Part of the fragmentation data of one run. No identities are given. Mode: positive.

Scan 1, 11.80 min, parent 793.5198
peak 62.913 I=45
peak 74.097 I=461
peak 79.908 I=51
peak 127.879 I=49
peak 158.008 I=49
peak 183.193 I=41
peak 303.324 I=69
peak 335.165 I=1000
peak 357.146 I=141
peak 376.190 I=118
peak 516.057 I=46
peak 664.848 I=49
peak 667.742 I=47
peak 748.231 I=46

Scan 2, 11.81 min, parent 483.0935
peak 56.027 I=28
peak 80.948 I=182
peak 166.015 I=31
peak 167.953 I=28
peak 303.319 I=50
peak 357.148 I=1000
peak 398.174 I=68
peak 415.101 I=42
peak 442.304 I=35

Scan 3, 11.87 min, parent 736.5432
peak 57.071 I=107
peak 74.097 I=1000
peak 81.078 I=22
peak 171.958 I=21
peak 303.326 I=68
peak 357.146 I=81
peak 439.203 I=62
peak 494.542 I=22
peak 495.266 I=119
peak 551.329 I=71
peak 563.732 I=25
peak 607.384 I=40

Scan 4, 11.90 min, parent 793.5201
peak 74.097 I=460
peak 114.075 I=38
peak 159.974 I=45
peak 174.166 I=43
peak 219.222 I=61
peak 219.247 I=94
peak 335.165 I=1000
peak 335.208 I=70
peak 337.922 I=47
peak 357.148 I=134
peak 376.192 I=100
peak 719.469 I=40

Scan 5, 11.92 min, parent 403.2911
peak 72.946 I=54
peak 74.097 I=1000
peak 80.948 I=178
peak 82.946 I=61
peak 183.162 I=108
peak 185.159 I=67
peak 211.934 I=45
peak 218.744 I=191
peak 242.239 I=44

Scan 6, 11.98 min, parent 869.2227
peak 74.097 I=101
peak 84.886 I=44
peak 91.058 I=64
peak 303.328 I=103
peak 357.145 I=93
peak 512.150 I=63
peak 630.845 I=59
peak 859.829 I=57
peak 869.226 I=1000

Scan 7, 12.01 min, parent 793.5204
peak 74.097 I=457
peak 95.071 I=31
peak 290.975 I=39
peak 335.165 I=1000
peak 357.147 I=119
peak 376.191 I=173
peak 408.254 I=35
peak 708.091 I=39
peak 732.740 I=49

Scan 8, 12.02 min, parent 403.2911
peak 74.097 I=1000
peak 80.948 I=153
peak 185.159 I=77
peak 271.147 I=67

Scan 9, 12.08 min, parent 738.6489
peak 74.097 I=185
peak 82.070 I=42
peak 166.078 I=37
peak 217.253 I=29
peak 217.778 I=126
peak 272.878 I=42
peak 303.340 I=37
peak 321.671 I=34
peak 457.377 I=767
peak 533.288 I=37
peak 575.789 I=39
peak 738.648 I=1000

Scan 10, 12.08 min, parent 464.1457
peak 57.070 I=21
peak 62.983 I=68
peak 74.097 I=185
peak 129.988 I=43
peak 195.907 I=21
peak 217.952 I=121
peak 303.322 I=27
peak 333.058 I=24
peak 346.343 I=22
peak 357.147 I=1000
peak 398.174 I=31

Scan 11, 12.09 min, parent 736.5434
peak 57.071 I=130
peak 69.989 I=36
peak 74.097 I=1000
peak 80.948 I=43
peak 303.331 I=150
peak 357.148 I=310
peak 439.201 I=44
peak 495.266 I=132
peak 607.386 I=47

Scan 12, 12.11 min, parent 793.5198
peak 74.097 I=436
peak 335.165 I=1000
peak 335.201 I=24
peak 357.148 I=185
peak 376.191 I=114
peak 408.252 I=34

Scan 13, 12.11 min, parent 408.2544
peak 57.070 I=129
peak 74.097 I=1000
peak 260.809 I=42
peak 335.166 I=302

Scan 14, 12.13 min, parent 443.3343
peak 185.030 I=100
peak 217.239 I=205
peak 246.778 I=26
peak 303.345 I=39
peak 385.183 I=49
peak 443.335 I=1000

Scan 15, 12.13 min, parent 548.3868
peak 57.071 I=118
peak 74.097 I=1000
peak 80.949 I=65
peak 81.983 I=63
peak 129.988 I=87
peak 142.159 I=131
peak 142.172 I=59
peak 177.039 I=64
peak 214.039 I=59
peak 219.217 I=114
peak 219.240 I=196
peak 249.944 I=62
peak 303.322 I=72
peak 303.800 I=64
peak 314.163 I=55
peak 451.399 I=60
peak 471.665 I=67

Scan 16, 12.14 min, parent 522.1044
peak 62.982 I=145
peak 74.097 I=87
peak 80.948 I=191
peak 129.988 I=129
peak 174.891 I=68
peak 213.072 I=61
peak 357.147 I=1000

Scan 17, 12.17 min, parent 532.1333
peak 62.982 I=58
peak 74.097 I=91
peak 115.090 I=31
peak 129.988 I=71
peak 188.238 I=34
peak 216.905 I=206
peak 303.327 I=78
peak 357.147 I=1000
peak 358.150 I=35
peak 397.138 I=39
peak 398.174 I=49

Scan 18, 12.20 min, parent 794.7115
peak 74.097 I=139
peak 102.852 I=31
peak 245.020 I=33
peak 299.025 I=33
peak 335.166 I=159
peak 336.168 I=143
peak 357.149 I=52
peak 513.440 I=592
peak 536.394 I=31
peak 794.710 I=1000

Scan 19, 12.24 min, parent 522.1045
peak 54.934 I=55
peak 62.983 I=88
peak 74.097 I=109
peak 80.948 I=149
peak 129.988 I=132
peak 189.944 I=68
peak 357.146 I=1000

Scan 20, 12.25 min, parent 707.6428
peak 59.970 I=33
peak 63.036 I=32
peak 74.097 I=102
peak 107.013 I=36
peak 303.319 I=63
peak 357.145 I=175
peak 384.941 I=36
peak 399.729 I=38
peak 666.690 I=36
peak 707.641 I=1000

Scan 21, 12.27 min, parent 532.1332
peak 74.097 I=102
peak 129.987 I=79
peak 215.795 I=32
peak 318.886 I=29
peak 328.815 I=34
peak 357.147 I=1000
peak 357.198 I=37
peak 358.153 I=43
peak 366.268 I=32
peak 407.366 I=38

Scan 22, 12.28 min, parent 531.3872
peak 61.023 I=49
peak 80.948 I=81
peak 88.055 I=49
peak 128.881 I=50
peak 303.328 I=62
peak 357.148 I=353
peak 531.388 I=1000

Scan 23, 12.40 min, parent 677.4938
peak 57.071 I=43
peak 74.097 I=1000
peak 81.067 I=22
peak 81.974 I=21
peak 185.230 I=25
peak 299.697 I=23
peak 350.289 I=27
peak 357.150 I=133

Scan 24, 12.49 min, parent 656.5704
peak 72.951 I=62
peak 74.097 I=34
peak 80.949 I=47
peak 117.935 I=37
peak 317.385 I=33
peak 375.299 I=334
peak 457.375 I=252
peak 656.570 I=1000

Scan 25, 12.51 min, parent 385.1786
peak 56.591 I=148
peak 74.097 I=152
peak 89.527 I=103
peak 90.305 I=109
peak 106.480 I=126
peak 126.732 I=117
peak 129.758 I=122
peak 178.643 I=120
peak 218.563 I=417
peak 326.482 I=112
peak 344.648 I=113
peak 345.514 I=120
peak 385.181 I=1000

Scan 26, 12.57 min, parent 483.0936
peak 80.948 I=181
peak 82.945 I=47
peak 90.977 I=40
peak 195.008 I=39
peak 218.844 I=173
peak 278.854 I=48
peak 303.331 I=48
peak 327.961 I=50
peak 357.147 I=1000
peak 469.795 I=40

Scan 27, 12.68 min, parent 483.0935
peak 80.948 I=246
peak 82.945 I=65
peak 90.977 I=88
peak 184.990 I=63
peak 303.341 I=104
peak 315.042 I=64
peak 348.365 I=60
peak 357.147 I=1000
peak 398.173 I=65
peak 425.329 I=70

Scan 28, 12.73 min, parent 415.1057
peak 80.948 I=230
peak 82.945 I=112
peak 90.977 I=53
peak 114.878 I=40
peak 219.920 I=82
peak 303.339 I=56
peak 357.147 I=1000

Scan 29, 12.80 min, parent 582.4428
peak 74.097 I=1000
peak 165.980 I=57
peak 303.334 I=57
peak 384.755 I=63
peak 582.447 I=167

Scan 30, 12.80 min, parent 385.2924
peak 55.923 I=47
peak 235.123 I=59
peak 247.720 I=65
peak 363.301 I=58
peak 385.293 I=1000

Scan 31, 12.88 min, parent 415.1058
peak 80.948 I=282
peak 82.945 I=183
peak 85.012 I=61
peak 90.977 I=127
peak 192.178 I=69
peak 225.166 I=71
peak 284.071 I=65
peak 357.147 I=1000

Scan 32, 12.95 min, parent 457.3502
peak 55.895 I=47
peak 66.073 I=44
peak 110.095 I=48
peak 156.142 I=48
peak 303.343 I=75
peak 416.166 I=43
peak 457.353 I=1000

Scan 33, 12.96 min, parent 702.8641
peak 80.948 I=70
peak 90.977 I=676
peak 106.061 I=42
peak 129.988 I=183
peak 158.964 I=588
peak 226.952 I=1000
peak 257.301 I=52
peak 303.324 I=77
peak 348.890 I=47
peak 371.163 I=242
peak 452.685 I=43
peak 612.914 I=50

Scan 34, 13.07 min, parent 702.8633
peak 62.062 I=37
peak 82.945 I=39
peak 90.977 I=728
peak 129.988 I=193
peak 158.964 I=672
peak 218.093 I=240
peak 226.951 I=1000
peak 265.961 I=84
peak 303.345 I=47
peak 371.163 I=263

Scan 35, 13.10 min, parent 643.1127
peak 57.011 I=36
peak 62.983 I=33
peak 70.084 I=37
peak 74.097 I=47
peak 90.977 I=112
peak 93.082 I=41
peak 158.964 I=66
peak 203.877 I=42
peak 303.327 I=117
peak 371.163 I=1000
peak 412.190 I=65
peak 439.150 I=100
peak 497.435 I=39
peak 508.537 I=46
peak 521.233 I=41

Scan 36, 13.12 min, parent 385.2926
peak 74.097 I=69
peak 77.876 I=48
peak 107.897 I=55
peak 129.987 I=52
peak 260.921 I=59
peak 385.294 I=1000

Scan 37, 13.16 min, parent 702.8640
peak 65.074 I=43
peak 80.948 I=52
peak 90.977 I=742
peak 129.988 I=118
peak 153.977 I=46
peak 158.964 I=574
peak 219.047 I=45
peak 226.952 I=1000
peak 304.970 I=49
peak 340.047 I=44
peak 371.163 I=303
peak 373.163 I=54
peak 431.121 I=52
peak 439.151 I=44
peak 685.404 I=42

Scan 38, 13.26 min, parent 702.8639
peak 74.097 I=39
peak 80.949 I=46
peak 90.977 I=826
peak 129.988 I=148
peak 158.964 I=664
peak 226.951 I=1000
peak 265.963 I=50
peak 294.939 I=47
peak 362.928 I=74
peak 371.163 I=243

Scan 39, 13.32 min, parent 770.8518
peak 80.948 I=61
peak 90.977 I=670
peak 109.980 I=51
peak 129.987 I=166
peak 148.124 I=55
peak 158.939 I=56
peak 158.964 I=673
peak 226.926 I=58
peak 226.952 I=1000
peak 338.890 I=57
peak 362.925 I=127
peak 371.164 I=311
peak 519.368 I=54
peak 613.591 I=59

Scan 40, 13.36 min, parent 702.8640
peak 80.948 I=62
peak 89.060 I=61
peak 90.977 I=661
peak 129.988 I=124
peak 158.964 I=630
peak 188.017 I=45
peak 226.952 I=1000
peak 265.963 I=60
peak 266.131 I=41
peak 321.222 I=41
peak 362.927 I=80
peak 371.162 I=202
peak 585.214 I=38

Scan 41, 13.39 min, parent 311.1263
peak 53.466 I=18
peak 66.316 I=17
peak 81.384 I=18
peak 85.190 I=18
peak 132.465 I=21
peak 142.939 I=1000
peak 162.748 I=19
peak 217.346 I=38
peak 217.371 I=118
peak 303.329 I=40
peak 311.126 I=507

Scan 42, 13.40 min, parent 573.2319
peak 80.949 I=58
peak 216.979 I=85
peak 217.004 I=135
peak 270.986 I=118
peak 303.332 I=60
peak 311.127 I=112
peak 345.021 I=46
peak 445.145 I=33
peak 467.980 I=37
peak 573.232 I=1000

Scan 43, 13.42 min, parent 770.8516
peak 74.097 I=74
peak 80.949 I=70
peak 86.121 I=49
peak 90.977 I=582
peak 129.988 I=157
peak 158.964 I=481
peak 226.951 I=1000
peak 226.976 I=81
peak 235.191 I=60
peak 261.711 I=53
peak 303.334 I=104
peak 371.163 I=214
peak 467.089 I=59
peak 485.908 I=58
peak 689.661 I=54

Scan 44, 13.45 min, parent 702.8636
peak 72.931 I=43
peak 74.097 I=120
peak 90.977 I=768
peak 129.988 I=162
peak 158.964 I=575
peak 217.848 I=153
peak 217.873 I=95
peak 226.952 I=1000
peak 265.962 I=54
peak 362.926 I=57
peak 371.162 I=170
peak 396.701 I=54
peak 639.428 I=51

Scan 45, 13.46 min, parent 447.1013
peak 71.994 I=17
peak 90.977 I=82
peak 106.951 I=21
peak 122.940 I=19
peak 142.939 I=375
peak 303.319 I=23
peak 311.085 I=38
peak 311.126 I=1000
peak 352.152 I=49
peak 432.471 I=19

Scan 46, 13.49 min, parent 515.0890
peak 90.977 I=150
peak 142.939 I=308
peak 291.037 I=45
peak 311.126 I=1000
peak 316.944 I=45
peak 376.406 I=60
peak 379.115 I=66

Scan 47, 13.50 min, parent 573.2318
peak 78.925 I=27
peak 80.948 I=79
peak 89.891 I=25
peak 90.977 I=51
peak 142.939 I=40
peak 198.967 I=46
peak 270.985 I=113
peak 303.320 I=43
peak 311.127 I=212
peak 345.023 I=34
peak 415.777 I=24
peak 573.232 I=1000

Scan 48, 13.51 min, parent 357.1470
peak 123.945 I=47
peak 217.035 I=407
peak 303.322 I=75
peak 313.356 I=61
peak 357.147 I=1000

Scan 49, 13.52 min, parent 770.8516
peak 74.097 I=56
peak 80.948 I=52
peak 89.032 I=48
peak 90.977 I=548
peak 129.988 I=160
peak 158.964 I=504
peak 164.900 I=50
peak 167.167 I=50
peak 226.951 I=1000
peak 265.963 I=69
peak 294.937 I=78
peak 303.319 I=135
peak 303.356 I=56
peak 362.927 I=93
peak 371.163 I=108
peak 413.761 I=55
peak 493.405 I=58

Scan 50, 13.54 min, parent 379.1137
peak 80.930 I=14
peak 90.977 I=61
peak 106.951 I=14
peak 142.939 I=608
peak 184.890 I=15
peak 217.159 I=101
peak 303.317 I=24
peak 311.126 I=1000
peak 311.157 I=17
peak 342.938 I=13
peak 352.152 I=52

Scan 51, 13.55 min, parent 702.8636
peak 74.097 I=76
peak 90.977 I=715
peak 111.931 I=37
peak 129.987 I=125
peak 131.068 I=34
peak 158.964 I=682
peak 193.224 I=37
peak 216.897 I=298
peak 226.952 I=1000
peak 265.964 I=57
peak 303.325 I=101
peak 362.929 I=39
peak 371.160 I=166
peak 415.660 I=42

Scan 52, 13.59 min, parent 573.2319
peak 80.948 I=77
peak 90.977 I=42
peak 105.021 I=27
peak 129.005 I=24
peak 142.938 I=28
peak 185.190 I=25
peak 198.965 I=48
peak 217.968 I=100
peak 217.994 I=61
peak 270.986 I=130
peak 311.126 I=166
peak 324.375 I=31
peak 573.231 I=1000

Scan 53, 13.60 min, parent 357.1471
peak 51.035 I=52
peak 68.980 I=52
peak 303.327 I=99
peak 313.038 I=57
peak 357.147 I=1000

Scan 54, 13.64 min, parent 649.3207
peak 82.086 I=34
peak 139.910 I=37
peak 154.123 I=316
peak 186.149 I=564
peak 319.792 I=35
peak 328.320 I=37
peak 361.374 I=41
peak 529.370 I=196
peak 649.317 I=1000

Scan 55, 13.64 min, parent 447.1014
peak 67.907 I=34
peak 74.097 I=37
peak 90.977 I=109
peak 99.127 I=33
peak 106.951 I=67
peak 142.938 I=393
peak 208.838 I=38
peak 303.318 I=71
peak 303.351 I=48
peak 311.086 I=61
peak 311.126 I=1000
peak 352.150 I=42
peak 443.241 I=32

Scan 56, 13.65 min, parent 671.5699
peak 57.023 I=31
peak 70.005 I=25
peak 99.015 I=26
peak 303.336 I=84
peak 371.163 I=68
peak 390.298 I=228
peak 472.378 I=167
peak 519.013 I=28
peak 591.401 I=68
peak 671.569 I=1000

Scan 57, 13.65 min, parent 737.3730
peak 74.097 I=349
peak 75.100 I=33
peak 81.928 I=28
peak 100.931 I=27
peak 171.954 I=28
peak 341.851 I=33
peak 495.263 I=28
peak 617.426 I=252
peak 737.373 I=1000

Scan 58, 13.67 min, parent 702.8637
peak 62.982 I=32
peak 74.097 I=33
peak 89.060 I=46
peak 90.977 I=708
peak 129.987 I=104
peak 131.900 I=36
peak 158.964 I=618
peak 226.952 I=1000
peak 226.976 I=26
peak 248.990 I=36
peak 303.329 I=109
peak 304.974 I=42
peak 362.926 I=57
peak 371.161 I=151
peak 373.164 I=48

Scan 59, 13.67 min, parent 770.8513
peak 74.097 I=65
peak 80.949 I=78
peak 90.977 I=648
peak 129.988 I=132
peak 158.964 I=675
peak 204.756 I=48
peak 216.013 I=47
peak 226.952 I=1000
peak 265.962 I=90
peak 359.090 I=55
peak 362.926 I=69
peak 371.163 I=202
peak 528.181 I=55
peak 581.210 I=52
peak 608.422 I=48

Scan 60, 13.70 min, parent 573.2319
peak 80.949 I=34
peak 193.976 I=29
peak 198.964 I=56
peak 216.929 I=223
peak 219.792 I=24
peak 270.985 I=142
peak 303.304 I=29
peak 303.340 I=62
peak 311.127 I=71
peak 313.061 I=26
peak 352.820 I=29
peak 394.980 I=34
peak 397.007 I=31
peak 573.232 I=1000

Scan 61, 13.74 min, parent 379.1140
peak 50.973 I=50
peak 71.073 I=46
peak 106.951 I=84
peak 109.870 I=45
peak 142.939 I=562
peak 184.889 I=58
peak 215.943 I=44
peak 294.832 I=57
peak 303.332 I=121
peak 311.127 I=1000

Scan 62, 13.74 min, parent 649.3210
peak 142.939 I=40
peak 144.942 I=38
peak 218.918 I=87
peak 306.114 I=33
peak 469.697 I=34
peak 529.372 I=241
peak 649.325 I=1000

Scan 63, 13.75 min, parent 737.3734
peak 74.097 I=162
peak 81.928 I=51
peak 204.932 I=24
peak 303.323 I=75
peak 334.721 I=25
peak 347.824 I=22
peak 348.214 I=27
peak 369.032 I=24
peak 413.891 I=23
peak 501.401 I=24
peak 617.424 I=268
peak 737.373 I=1000

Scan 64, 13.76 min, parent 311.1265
peak 142.939 I=1000
peak 175.032 I=46
peak 311.127 I=540

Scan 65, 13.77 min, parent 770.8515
peak 59.978 I=45
peak 90.124 I=50
peak 90.977 I=581
peak 129.988 I=188
peak 158.964 I=567
peak 162.953 I=51
peak 217.174 I=89
peak 217.199 I=287
peak 226.951 I=1000
peak 265.964 I=77
peak 294.943 I=49
peak 303.331 I=92
peak 362.926 I=94
peak 371.163 I=171
peak 630.975 I=43

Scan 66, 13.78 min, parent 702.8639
peak 90.977 I=655
peak 128.039 I=27
peak 129.988 I=105
peak 158.964 I=553
peak 226.926 I=36
peak 226.952 I=1000
peak 355.153 I=64
peak 362.927 I=34
peak 371.163 I=167
peak 439.152 I=33
peak 460.668 I=31
peak 559.683 I=33

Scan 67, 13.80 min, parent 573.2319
peak 50.902 I=20
peak 50.936 I=20
peak 96.923 I=25
peak 198.965 I=39
peak 216.959 I=33
peak 216.979 I=161
peak 270.985 I=119
peak 303.323 I=43
peak 435.509 I=21
peak 573.232 I=1000

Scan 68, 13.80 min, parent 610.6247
peak 57.071 I=29
peak 74.097 I=167
peak 105.857 I=25
peak 143.980 I=24
peak 281.296 I=265
peak 282.279 I=1000
peak 299.306 I=285
peak 303.320 I=84
peak 493.408 I=28
peak 519.904 I=26
peak 537.536 I=43

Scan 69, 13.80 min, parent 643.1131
peak 65.892 I=53
peak 74.097 I=64
peak 90.977 I=133
peak 100.113 I=90
peak 103.121 I=42
peak 133.099 I=42
peak 158.964 I=46
peak 223.130 I=41
peak 303.326 I=54
peak 331.881 I=39
peak 371.163 I=1000
peak 439.150 I=175
peak 575.231 I=57

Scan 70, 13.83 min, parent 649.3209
peak 58.909 I=53
peak 58.996 I=44
peak 90.977 I=53
peak 216.916 I=281
peak 216.943 I=128
peak 298.059 I=65
peak 303.320 I=102
peak 529.369 I=205
peak 649.326 I=1000

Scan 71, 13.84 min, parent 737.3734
peak 72.927 I=29
peak 74.097 I=169
peak 81.928 I=58
peak 84.933 I=32
peak 142.160 I=49
peak 209.763 I=33
peak 303.321 I=68
peak 455.361 I=114
peak 456.364 I=104
peak 457.375 I=71
peak 458.379 I=118
peak 532.740 I=38
peak 616.691 I=31
peak 617.419 I=202
peak 737.375 I=1000

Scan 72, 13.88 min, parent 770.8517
peak 64.064 I=53
peak 80.948 I=46
peak 90.977 I=831
peak 129.988 I=135
peak 158.964 I=679
peak 216.924 I=71
peak 226.952 I=1000
peak 226.976 I=66
peak 294.939 I=64
peak 362.928 I=74
peak 371.164 I=147
peak 630.342 I=46

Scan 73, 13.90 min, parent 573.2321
peak 54.957 I=24
peak 198.964 I=34
peak 216.982 I=199
peak 220.240 I=24
peak 252.241 I=27
peak 270.987 I=123
peak 303.323 I=62
peak 345.024 I=33
peak 573.231 I=1000

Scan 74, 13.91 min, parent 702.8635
peak 63.090 I=26
peak 80.949 I=51
peak 90.977 I=664
peak 129.988 I=130
peak 142.093 I=29
peak 158.964 I=536
peak 226.952 I=1000
peak 265.962 I=64
peak 294.939 I=34
peak 315.067 I=26
peak 355.152 I=40
peak 371.162 I=142

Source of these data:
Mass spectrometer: Q Exactive HF
Study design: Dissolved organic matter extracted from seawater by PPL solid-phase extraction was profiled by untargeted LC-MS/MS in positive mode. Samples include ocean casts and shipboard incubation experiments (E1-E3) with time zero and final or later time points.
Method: LC-MS/MS positive mode, Q Exactive HF
Run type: blank
Project: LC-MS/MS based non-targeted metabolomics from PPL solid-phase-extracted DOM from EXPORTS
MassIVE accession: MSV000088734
